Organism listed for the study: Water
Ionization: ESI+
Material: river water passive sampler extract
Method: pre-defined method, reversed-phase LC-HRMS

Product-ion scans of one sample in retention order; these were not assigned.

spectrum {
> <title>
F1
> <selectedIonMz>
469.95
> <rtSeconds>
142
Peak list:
(149.020;25)
(220.055;51)
(220.061;47)
(235.106;27)
(292.103;38)
(293.116;25)
(303.153;100)
(303.163;54)
(303.168;37)
(304.159;25)
(325.143;25)
(387.164;38)
(387.170;81)
(387.181;56)
(387.189;29)
(388.170;39)
(388.176;25)
(465.196;43)
(465.205;85)
(465.217;44)
(465.223;38)
(465.232;25)
}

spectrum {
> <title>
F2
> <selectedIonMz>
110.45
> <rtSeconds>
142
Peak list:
(58.064;100)
(59.071;19)
}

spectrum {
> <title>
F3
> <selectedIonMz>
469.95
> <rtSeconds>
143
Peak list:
(98.059;24)
(116.070;18)
(164.918;19)
(220.055;32)
(225.119;23)
(235.108;27)
(292.100;17)
(293.111;22)
(303.156;100)
(304.156;16)
(325.130;17)
(325.143;19)
(361.021;20)
(387.175;70)
(388.176;19)
(465.202;90)
(466.199;18)
}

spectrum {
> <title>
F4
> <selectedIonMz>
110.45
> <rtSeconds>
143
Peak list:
(58.064;100)
(59.071;25)
}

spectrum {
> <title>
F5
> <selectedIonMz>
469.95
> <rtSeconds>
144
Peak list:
(116.067;15)
(188.088;11)
(220.057;38)
(225.119;14)
(235.106;22)
(250.104;14)
(292.101;23)
(293.107;29)
(293.119;27)
(303.156;100)
(304.159;17)
(325.135;17)
(387.176;88)
(388.182;17)
(465.212;59)
(466.218;20)
}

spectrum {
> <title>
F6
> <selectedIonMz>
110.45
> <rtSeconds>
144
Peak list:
(58.064;100)
(59.072;27)
}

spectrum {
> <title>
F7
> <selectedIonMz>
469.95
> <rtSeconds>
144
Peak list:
(57.067;25)
(71.085;23)
(85.100;16)
(116.067;14)
(149.022;26)
(164.916;23)
(188.094;15)
(220.059;34)
(225.115;15)
(235.106;25)
(292.108;17)
(293.107;19)
(303.154;100)
(325.138;15)
(387.176;55)
(388.171;15)
(388.182;17)
(465.209;41)
(466.211;16)
}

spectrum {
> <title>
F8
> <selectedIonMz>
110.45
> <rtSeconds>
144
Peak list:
(58.064;100)
(59.072;21)
}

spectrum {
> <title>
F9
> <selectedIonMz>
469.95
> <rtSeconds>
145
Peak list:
(71.083;22)
(85.099;22)
(98.057;27)
(116.070;32)
(149.023;26)
(164.920;33)
(220.057;58)
(225.117;22)
(235.113;21)
(293.116;30)
(303.153;94)
(303.163;79)
(304.159;33)
(325.130;23)
(325.140;29)
(361.024;35)
(387.178;100)
(465.221;83)
(466.208;22)
}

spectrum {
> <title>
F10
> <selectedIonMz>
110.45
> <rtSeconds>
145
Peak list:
(58.064;100)
(59.071;21)
}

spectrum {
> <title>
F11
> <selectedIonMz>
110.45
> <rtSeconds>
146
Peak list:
(58.064;100)
(59.072;22)
}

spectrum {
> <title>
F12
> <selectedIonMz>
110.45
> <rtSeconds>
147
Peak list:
(58.064;100)
(59.071;23)
}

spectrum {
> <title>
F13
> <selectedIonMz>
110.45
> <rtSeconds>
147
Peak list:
(58.064;100)
(59.071;22)
(92.024;5)
(92.027;4)
}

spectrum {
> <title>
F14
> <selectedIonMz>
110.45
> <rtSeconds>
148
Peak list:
(58.064;100)
(59.072;22)
(92.023;6)
}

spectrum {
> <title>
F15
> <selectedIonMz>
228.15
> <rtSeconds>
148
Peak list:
(58.064;14)
(60.080;7)
(77.037;47)
(79.054;28)
(91.053;43)
(93.068;100)
(94.073;5)
(103.053;12)
(111.041;5)
(119.047;8)
(120.054;5)
(121.064;20)
(155.070;5)
(165.051;25)
(224.128;26)
(225.128;4)
}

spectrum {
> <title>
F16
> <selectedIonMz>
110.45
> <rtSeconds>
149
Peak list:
(58.064;100)
(59.072;25)
(68.022;4)
(86.094;8)
(86.096;8)
(92.021;5)
}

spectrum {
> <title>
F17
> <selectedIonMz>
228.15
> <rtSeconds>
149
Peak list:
(58.064;17)
(58.066;10)
(60.079;8)
(77.037;50)
(79.053;26)
(91.053;55)
(92.054;4)
(92.056;5)
(93.068;100)
(94.070;6)
(103.051;8)
(103.053;8)
(103.057;5)
(119.046;8)
(119.050;7)
(120.054;8)
(120.057;5)
(121.064;25)
(147.059;4)
(155.068;4)
(165.053;33)
(224.126;35)
}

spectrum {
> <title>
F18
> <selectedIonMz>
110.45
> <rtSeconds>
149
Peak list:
(58.064;100)
(59.072;24)
(86.095;7)
}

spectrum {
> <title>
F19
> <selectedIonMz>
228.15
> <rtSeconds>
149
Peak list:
(55.053;8)
(58.063;23)
(60.080;9)
(77.036;58)
(79.053;35)
(83.047;10)
(91.052;49)
(93.068;100)
(103.053;16)
(111.043;10)
(119.047;11)
(119.050;9)
(120.053;9)
(121.061;30)
(121.064;27)
(121.067;14)
(140.067;7)
(155.066;7)
(155.069;9)
(165.053;31)
(224.124;28)
(224.130;26)
}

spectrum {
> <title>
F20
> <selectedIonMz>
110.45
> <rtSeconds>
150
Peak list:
(58.064;100)
(59.073;25)
(70.063;8)
(70.065;10)
}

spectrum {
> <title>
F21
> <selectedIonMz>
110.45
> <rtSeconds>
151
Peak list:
(56.048;5)
(58.064;100)
(59.072;26)
(70.064;25)
(86.057;10)
(93.045;7)
}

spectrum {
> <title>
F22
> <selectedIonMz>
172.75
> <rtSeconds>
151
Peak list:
(56.049;4)
(58.028;96)
(59.047;5)
(70.063;11)
(72.043;85)
(80.048;5)
(89.068;9)
(89.071;10)
(98.095;6)
(108.043;5)
(123.061;5)
(123.065;6)
(133.050;4)
(147.074;100)
(148.077;5)
(149.044;4)
(150.076;23)
}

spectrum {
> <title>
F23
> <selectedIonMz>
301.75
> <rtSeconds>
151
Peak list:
(56.048;9)
(59.048;10)
(59.051;8)
(74.059;13)
(86.059;28)
(88.038;13)
(100.075;7)
(102.053;18)
(114.052;35)
(115.058;6)
(116.067;7)
(128.068;17)
(128.073;7)
(132.064;100)
(132.072;22)
(133.066;6)
(136.058;9)
(146.080;39)
(160.056;59)
(160.061;64)
(174.075;66)
(175.077;7)
}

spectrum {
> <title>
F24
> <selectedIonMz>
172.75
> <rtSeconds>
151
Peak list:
(61.047;8)
(73.083;8)
(80.049;99)
(80.052;100)
(81.053;20)
(101.077;62)
(117.055;5)
(118.065;46)
(119.067;5)
(120.079;6)
(135.041;4)
(146.058;26)
(147.068;5)
}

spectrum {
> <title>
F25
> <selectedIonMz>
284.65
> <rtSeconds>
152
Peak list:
(84.082;19)
(86.059;17)
(122.070;20)
(132.063;18)
(142.122;18)
(144.100;69)
(160.056;18)
(160.133;100)
(166.079;15)
(276.137;26)
(277.118;25)
(278.133;27)
(278.152;18)
(279.141;23)
(280.120;24)
(280.157;20)
(281.110;19)
(281.145;20)
(282.141;18)
(283.128;16)
}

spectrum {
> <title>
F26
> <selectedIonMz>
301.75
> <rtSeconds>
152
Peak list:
(56.049;5)
(59.047;5)
(74.059;7)
(86.059;22)
(88.038;10)
(102.053;11)
(114.054;27)
(128.068;13)
(132.064;87)
(146.080;37)
(160.060;86)
(161.063;4)
(174.075;100)
(175.077;5)
}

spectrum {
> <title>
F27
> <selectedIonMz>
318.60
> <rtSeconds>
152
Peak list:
(122.072;100)
(123.076;27)
(124.073;27)
(136.059;51)
(150.076;24)
(310.140;24)
(312.148;32)
(313.141;28)
(314.165;37)
(315.096;60)
(316.151;28)
}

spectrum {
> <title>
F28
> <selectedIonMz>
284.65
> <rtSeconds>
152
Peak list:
(86.057;21)
(122.068;27)
(136.058;22)
(144.100;53)
(144.104;47)
(160.131;100)
(276.123;23)
(276.130;24)
(276.135;30)
(276.142;22)
(277.120;25)
(277.148;21)
(278.131;28)
(278.140;23)
(278.149;33)
(279.120;22)
(279.136;30)
(279.143;23)
(280.145;23)
(280.155;27)
(281.152;25)
(282.141;23)
}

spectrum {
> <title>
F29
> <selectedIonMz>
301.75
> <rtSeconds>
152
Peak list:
(56.047;6)
(56.049;6)
(59.047;5)
(74.059;8)
(86.057;19)
(86.060;19)
(88.038;11)
(88.040;7)
(100.073;5)
(102.052;14)
(114.054;29)
(122.068;15)
(128.067;10)
(128.070;12)
(132.064;100)
(146.080;39)
(160.060;86)
(161.061;5)
(174.075;99)
(175.077;5)
(175.081;5)
(294.151;4)
}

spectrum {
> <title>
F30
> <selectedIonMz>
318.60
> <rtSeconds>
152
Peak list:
(70.064;16)
(122.056;17)
(122.070;100)
(123.079;15)
(136.058;20)
(136.061;20)
(310.162;15)
(310.172;14)
(311.162;14)
(312.138;15)
(312.143;15)
(312.151;20)
(312.165;15)
(314.140;14)
(314.160;15)
(314.165;21)
(315.069;14)
(315.079;25)
(315.089;42)
(315.094;30)
(315.099;27)
(316.156;15)
}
